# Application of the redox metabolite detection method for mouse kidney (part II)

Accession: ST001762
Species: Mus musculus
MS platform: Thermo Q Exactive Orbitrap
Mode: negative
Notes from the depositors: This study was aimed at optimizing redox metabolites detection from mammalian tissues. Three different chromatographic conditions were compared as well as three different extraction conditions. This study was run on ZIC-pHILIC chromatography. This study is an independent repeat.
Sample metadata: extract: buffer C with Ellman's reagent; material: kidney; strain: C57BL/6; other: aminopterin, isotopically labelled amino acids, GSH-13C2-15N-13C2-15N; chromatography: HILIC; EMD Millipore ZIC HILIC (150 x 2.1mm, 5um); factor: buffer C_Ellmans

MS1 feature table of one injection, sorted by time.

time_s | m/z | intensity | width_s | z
728 | 125.002 | 2.4e5 | 26 | -
728 | 339.928 | 1.9e5 | 22 | -
728 | 440.945 | 1.7e5 | 13 | -
728 | 235.943 | 1.7e5 | 12 | -
728 | 461.904 | 1.1e5 | 13 | -
728 | 275.935 | 1.0e5 | 18 | -
728 | 237.966 | 9.5e4 | 7 | -
728 | 222.915 | 9.3e4 | 7 | -
728 | 294.179 | 9.1e4 | 7 | -
728 | 395.886 | 8.9e4 | 7 | -
728 | 221.182 | 8.0e4 | 7 | -
728 | 538.922 | 7.9e4 | 7 | -
728 | 371.066 | 7.9e4 | 7 | -
728 | 505.989 | 7.3e4 | 7 | -
730 | 151.994 | 9.1e5 | 24 | -
730 | 110.991 | 8.3e5 | 24 | -
730 | 91.022 | 8.2e5 | 87 | -
730 | 107.991 | 6.8e5 | 24 | -
730 | 259.961 | 5.4e5 | 23 | -
730 | 338.989 | 5.0e5 | 18 | -
730 | 136.994 | 4.0e5 | 26 | -
730 | 230.530 | 3.8e5 | 14 | -
730 | 135.986 | 3.6e5 | 22 | -
730 | 169.992 | 2.9e5 | 28 | -
730 | 198.061 | 2.7e5 | 22 | -
730 | 253.944 | 2.0e5 | 21 | -
730 | 138.020 | 2.0e5 | 46 | -
730 | 281.969 | 1.7e5 | 21 | -
730 | 241.144 | 1.4e5 | 7 | -
730 | 318.512 | 1.3e5 | 14 | -
730 | 241.217 | 1.1e5 | 9 | -
730 | 333.911 | 9.5e4 | 9 | -
730 | 341.908 | 9.3e4 | 7 | -
730 | 462.926 | 9.1e4 | 7 | -
730 | 639.035 | 8.7e4 | 7 | -
730 | 360.971 | 8.6e4 | 7 | -
730 | 365.925 | 7.7e4 | 7 | -
732 | 458.903 | 9.6e5 | 33 | -
732 | 460.900 | 4.4e5 | 36 | -
732 | 604.071 | 2.7e5 | 12 | 1
732 | 198.954 | 1.8e5 | 287 | -
732 | 275.964 | 1.8e5 | 7 | -
732 | 133.014 | 1.7e5 | 11 | -
732 | 221.964 | 1.5e5 | 7 | -
732 | 419.966 | 1.4e5 | 10 | -
732 | 158.127 | 1.3e5 | 61 | -
732 | 223.028 | 1.2e5 | 7 | -
732 | 224.083 | 8.9e4 | 7 | -
732 | 383.986 | 8.8e4 | 7 | -
734 | 297.912 | 5.9e5 | 9 | -
734 | 125.995 | 2.4e5 | 20 | -
734 | 638.033 | 1.4e5 | 17 | -
734 | 369.000 | 1.4e5 | 16 | -
734 | 413.204 | 1.1e5 | 13 | 1
734 | 220.972 | 9.5e4 | 7 | -
734 | 250.145 | 9.4e4 | 11 | -
734 | 301.531 | 9.2e4 | 9 | -
734 | 253.217 | 8.4e4 | 7 | -
734 | 396.001 | 8.3e4 | 7 | -
734 | 231.031 | 8.2e4 | 7 | -
736 | 264.952 | 5.9e5 | 32 | -
736 | 462.067 | 3.5e5 | 13 | 1
736 | 325.933 | 2.2e5 | 11 | -
736 | 149.097 | 1.0e5 | 11 | -
736 | 277.959 | 9.0e4 | 9 | -
736 | 138.986 | 7.9e4 | 9 | -
736 | 462.896 | 7.4e4 | 7 | -
736 | 478.087 | 7.1e4 | 11 | -
739 | 409.173 | 1.7e5 | 9 | 1
739 | 365.926 | 9.6e4 | 5 | -
741 | 404.132 | 1.3e5 | 12 | 1
741 | 121.041 | 1.2e5 | 39 | -
741 | 144.111 | 1.0e5 | 184 | -
741 | 286.934 | 1.0e5 | 33 | -
741 | 118.952 | 9.3e4 | 94 | -
741 | 239.060 | 8.3e4 | 36 | -
741 | 91.040 | 7.9e4 | 52 | -
741 | 250.145 | 7.9e4 | 5 | -
741 | 387.014 | 7.2e4 | 7 | -
743 | 129.019 | 9.6e5 | 22 | -
743 | 100.986 | 8.5e5 | 261 | -
743 | 94.993 | 1.7e5 | 28 | -
743 | 161.009 | 1.5e5 | 17 | -
743 | 216.928 | 8.3e4 | 39 | -
744 | 640.143 | 1.0e5 | 14 | 1
745 | 84.009 | 6.8e5 | 65 | -
745 | 625.189 | 3.7e5 | 13 | 1
745 | 78.959 | 1.7e5 | 24 | -
745 | 427.184 | 1.6e5 | 14 | 1
746 | 224.916 | 1.6e5 | 137 | -
747 | 113.061 | 7.8e4 | 179 | -
752 | 143.108 | 8.9e5 | 44 | -
752 | 158.944 | 1.8e5 | 148 | -
752 | 105.019 | 1.2e5 | 154 | -
752 | 197.997 | 1.1e5 | 11 | -
754 | 90.971 | 5.0e5 | 48 | -
754 | 163.025 | 9.8e4 | 110 | -
754 | 313.004 | 9.0e4 | 39 | -
754 | 112.988 | 7.7e4 | 116 | -
756 | 338.989 | 5.3e5 | 17 | 1
756 | 154.015 | 2.8e5 | 55 | -
756 | 172.025 | 1.7e5 | 24 | -
756 | 125.024 | 1.1e5 | 31 | -
756 | 192.920 | 1.1e5 | 111 | -
756 | 168.991 | 1.0e5 | 15 | -
756 | 360.971 | 1.0e5 | 13 | -
758 | 229.959 | 4.8e5 | 30 | 1
760 | 312.036 | 2.1e5 | 20 | 1
763 | 173.009 | 7.8e5 | 41 | 1
763 | 116.983 | 5.1e5 | 22 | -
763 | 85.030 | 2.4e5 | 41 | -
763 | 364.991 | 1.4e5 | 8 | -
763 | 140.012 | 1.3e5 | 57 | -
763 | 257.981 | 1.0e5 | 5 | -
764 | 323.029 | 9.1e4 | 14 | -
766 | 341.060 | 4.1e5 | 15 | -
767 | 601.010 | 4.7e5 | 15 | 1
767 | 78.959 | 1.8e5 | 20 | -
767 | 402.995 | 1.7e5 | 12 | 1
767 | 361.042 | 1.3e5 | 13 | -
767 | 113.024 | 1.2e5 | 24 | -
767 | 237.871 | 9.4e4 | 22 | -
768 | 622.994 | 2.3e5 | 14 | -
768 | 289.010 | 2.1e5 | 14 | -
769 | 347.026 | 2.8e5 | 17 | 1
769 | 240.871 | 1.4e5 | 21 | -
769 | 238.870 | 1.1e5 | 20 | -
769 | 644.976 | 7.9e4 | 15 | 1
770 | 234.872 | 7.3e4 | 24 | -
773 | 116.929 | 7.7e5 | 31 | -
773 | 364.991 | 1.7e5 | 7 | -
773 | 257.982 | 1.1e5 | 4 | -
776 | 189.004 | 8.2e5 | 17 | 1
776 | 131.083 | 1.6e5 | 20 | -
778 | 145.014 | 2.5e5 | 113 | -
778 | 187.966 | 1.8e5 | 22 | -
780 | 231.992 | 1.2e5 | 24 | -
784 | 394.966 | 7.0e5 | 3 | 1
784 | 364.991 | 1.2e5 | 4 | -
791 | 90.971 | 4.7e5 | 11 | -
791 | 325.185 | 7.6e4 | 99 | 1
793 | 129.019 | 5.1e5 | 48 | -
793 | 122.968 | 4.7e5 | 70 | -
795 | 258.891 | 8.1e4 | 96 | -
797 | 143.108 | 8.8e5 | 20 | -
797 | 127.004 | 1.0e5 | 35 | -
800 | 96.977 | 1.7e5 | 22 | -
800 | 311.169 | 7.3e4 | 102 | -
802 | 276.932 | 8.0e4 | 94 | -
804 | 264.908 | 8.7e4 | 75 | -
806 | 394.966 | 3.1e5 | 9 | 1
806 | 188.020 | 7.2e4 | 104 | -
813 | 78.959 | 1.1e5 | 35 | -
813 | 135.945 | 1.0e5 | 113 | -
815 | 115.076 | 5.1e5 | 50 | -
815 | 174.955 | 1.5e5 | 80 | -
817 | 143.108 | 9.2e5 | 22 | -
817 | 258.921 | 1.4e5 | 137 | -
817 | 485.199 | 7.4e4 | 17 | 1
817 | 224.083 | 7.3e4 | 41 | -
821 | 345.128 | 1.1e5 | 21 | 1
824 | 90.971 | 6.4e5 | 20 | -
826 | 96.970 | 9.2e5 | 62 | -
826 | 135.030 | 7.0e5 | 9 | -
826 | 323.146 | 5.6e5 | 18 | -
826 | 179.056 | 4.3e5 | 9 | -
826 | 213.982 | 3.3e5 | 28 | -
826 | 153.997 | 3.2e5 | 9 | -
826 | 133.014 | 2.5e5 | 9 | -
826 | 232.925 | 2.1e5 | 72 | -
826 | 237.124 | 1.8e5 | 112 | -
826 | 115.004 | 1.7e5 | 15 | -
826 | 140.012 | 1.7e5 | 9 | -
826 | 124.007 | 1.6e5 | 9 | -
826 | 74.994 | 1.5e5 | 256 | -
826 | 146.046 | 8.7e4 | 11 | -
828 | 84.009 | 7.3e5 | 24 | -
828 | 140.978 | 2.9e5 | 98 | -
828 | 166.054 | 1.6e5 | 201 | -
828 | 246.930 | 1.2e5 | 68 | -
828 | 334.896 | 7.1e4 | 70 | -
830 | 122.968 | 5.0e5 | 26 | -
830 | 96.977 | 1.7e5 | 114 | -
830 | 138.942 | 1.1e5 | 380 | -
832 | 117.929 | 1.9e5 | 62 | -
832 | 328.879 | 1.1e5 | 74 | -
835 | 127.999 | 8.6e4 | 109 | -
837 | 347.026 | 7.4e4 | 20 | -
839 | 394.965 | 8.6e5 | 4 | 1
839 | 173.958 | 2.1e5 | 85 | 1
839 | 194.940 | 8.8e4 | 77 | -
839 | 397.965 | 7.4e4 | 19 | -
839 | 364.991 | 7.1e4 | 9 | -
840 | 154.947 | 2.7e5 | 89 | -
840 | 298.914 | 1.2e5 | 64 | 1
840 | 135.045 | 7.2e4 | 166 | -
842 | 394.965 | 3.5e5 | 3 | -
842 | 293.176 | 3.4e5 | 114 | 1
842 | 265.148 | 9.3e4 | 96 | 1
846 | 313.186 | 1.2e5 | 16 | 1
